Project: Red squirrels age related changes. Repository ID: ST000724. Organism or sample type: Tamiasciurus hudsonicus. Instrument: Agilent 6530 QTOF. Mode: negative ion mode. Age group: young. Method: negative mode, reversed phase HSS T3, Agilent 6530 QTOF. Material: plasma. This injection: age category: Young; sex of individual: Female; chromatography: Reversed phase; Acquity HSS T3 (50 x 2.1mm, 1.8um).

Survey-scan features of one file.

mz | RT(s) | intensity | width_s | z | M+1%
155.001 | 1169 | 9.6e2 | 14 | - | -
165.895 | 1169 | 9.0e2 | 28 | - | -
523.328 | 1170 | 1.3e3 | 5 | 1 | 40
125.875 | 1171 | 9.7e2 | 5 | - | -
170.871 | 1171 | 9.6e2 | 12 | - | -
238.934 | 1172 | 8.3e2 | 8 | - | -
242.946 | 1172 | 2.2e3 | 38 | - | -
187.874 | 1172 | 1.1e3 | 43 | - | -
259.817 | 1172 | 8.1e2 | 12 | - | -
152.978 | 1173 | 9.0e2 | 75 | - | -
211.917 | 1173 | 9.2e2 | 28 | - | -
121.905 | 1173 | 8.6e2 | 9 | - | -
164.836 | 1174 | 8.9e2 | 39 | - | -
311.222 | 1174 | 3.8e3 | 6 | 1 | 19
556.325 | 1174 | 1.2e3 | 5 | - | -
134.864 | 1176 | 1.7e3 | 7 | - | -
125.873 | 1176 | 1.3e3 | 31 | - | -
215.165 | 1177 | 1.9e3 | 4 | - | -
310.929 | 1178 | 8.4e2 | 10 | - | -
377.194 | 1178 | 8.0e2 | 10 | - | -
289.121 | 1178 | 1.1e3 | 29 | - | -
580.323 | 1179 | 1.2e3 | 7 | - | -
267.849 | 1179 | 9.5e2 | 21 | - | -
166.923 | 1179 | 9.7e2 | 44 | - | -
170.943 | 1180 | 8.3e2 | 45 | - | -
197.808 | 1180 | 8.2e2 | 19 | - | -
578.309 | 1180 | 3.1e3 | 5 | 1 | 39
526.548 | 1180 | 1.2e3 | 4 | - | -
604.201 | 1180 | 1.1e3 | 3 | - | -
542.333 | 1180 | 9.6e2 | 6 | 1 | 37
995.659 | 1181 | 1.9e3 | 4 | 1 | 72
280.621 | 1181 | 8.9e2 | 23 | - | -
606.203 | 1181 | 8.1e2 | 3 | - | -
170.870 | 1182 | 8.8e2 | 113 | - | -
310.933 | 1182 | 8.0e2 | 7 | - | -
221.844 | 1183 | 1.1e3 | 47 | - | -
238.931 | 1183 | 8.7e2 | 14 | - | -
310.211 | 1184 | 1.5e3 | 11 | - | -
279.864 | 1184 | 1.4e3 | 7 | - | -
281.861 | 1185 | 9.7e2 | 4 | - | -
311.222 | 1185 | 2.6e3 | 6 | - | -
259.816 | 1185 | 9.3e2 | 14 | - | -
172.868 | 1186 | 8.4e2 | 13 | - | -
235.923 | 1186 | 9.3e2 | 32 | - | -
513.298 | 1187 | 1.3e3 | 5 | - | -
187.873 | 1187 | 1.2e3 | 26 | - | -
155.000 | 1187 | 9.6e2 | 6 | - | -
232.915 | 1187 | 8.1e2 | 25 | - | -
243.198 | 1187 | 1.2e3 | 7 | - | -
207.929 | 1187 | 1.0e3 | 4 | - | -
146.934 | 1188 | 1.3e3 | 21 | - | -
281.864 | 1188 | 1.3e3 | 25 | - | -
412.205 | 1188 | 1.2e3 | 6 | 1 | 28
134.864 | 1189 | 1.7e3 | 10 | - | -
189.870 | 1190 | 7.9e2 | 9 | - | -
568.283 | 1191 | 8.6e2 | 6 | - | -
578.311 | 1191 | 3.4e3 | 8 | 1 | 36
239.165 | 1192 | 1.5e3 | 6 | - | -
233.861 | 1192 | 1.8e3 | 108 | - | -
281.863 | 1192 | 1.1e3 | 8 | - | -
207.929 | 1192 | 8.9e2 | 9 | - | -
170.944 | 1192 | 8.4e2 | 11 | - | -
375.202 | 1193 | 3.1e3 | 5 | - | -
277.147 | 1193 | 1.2e3 | 4 | - | -
287.613 | 1194 | 8.8e2 | 14 | - | -
114.935 | 1194 | 8.5e2 | 6 | - | -
265.853 | 1194 | 1.2e3 | 16 | - | -
189.869 | 1194 | 8.3e2 | 4 | - | -
221.842 | 1196 | 9.5e2 | 6 | - | -
306.919 | 1196 | 8.0e2 | 33 | - | -
134.864 | 1197 | 1.3e3 | 5 | - | -
235.857 | 1197 | 1.2e3 | 17 | - | -
201.889 | 1198 | 1.8e3 | 130 | - | -
570.294 | 1198 | 9.2e2 | 4 | - | -
345.168 | 1199 | 1.4e3 | 4 | - | -
570.302 | 1199 | 1.2e3 | 4 | 1 | 40
581.325 | 1199 | 2.0e3 | 4 | 1 | 29
310.929 | 1199 | 8.5e2 | 12 | - | -
197.807 | 1200 | 9.8e2 | 13 | - | -
757.526 | 1200 | 8.2e2 | 5 | - | -
347.207 | 1200 | 3.0e3 | 5 | 1 | 17
612.289 | 1200 | 1.2e3 | 6 | 1 | 37
153.869 | 1200 | 1.2e3 | 19 | - | -
155.865 | 1200 | 8.9e2 | 14 | - | -
596.320 | 1201 | 3.0e3 | 6 | 1 | 38
640.182 | 1201 | 3.0e3 | 5 | 1 | 33
542.333 | 1201 | 2.3e3 | 6 | - | -
624.260 | 1201 | 2.2e3 | 6 | 1 | 59
300.067 | 1201 | 1.3e3 | 4 | - | -
195.813 | 1201 | 9.2e2 | 5 | - | -
128.950 | 1201 | 9.0e2 | 21 | - | -
807.562 | 1201 | 3.5e3 | 4 | 1 | 55
651.483 | 1201 | 3.1e3 | 4 | 1 | 47
614.232 | 1201 | 1.7e3 | 6 | 1 | 49
363.194 | 1201 | 1.2e3 | 6 | - | -
239.126 | 1201 | 1.1e3 | 3 | - | -
591.321 | 1201 | 1.1e3 | 5 | 1 | 40
644.175 | 1201 | 9.9e2 | 5 | - | -
291.196 | 1201 | 9.4e2 | 3 | - | -
611.291 | 1202 | 2.2e3 | 5 | - | -
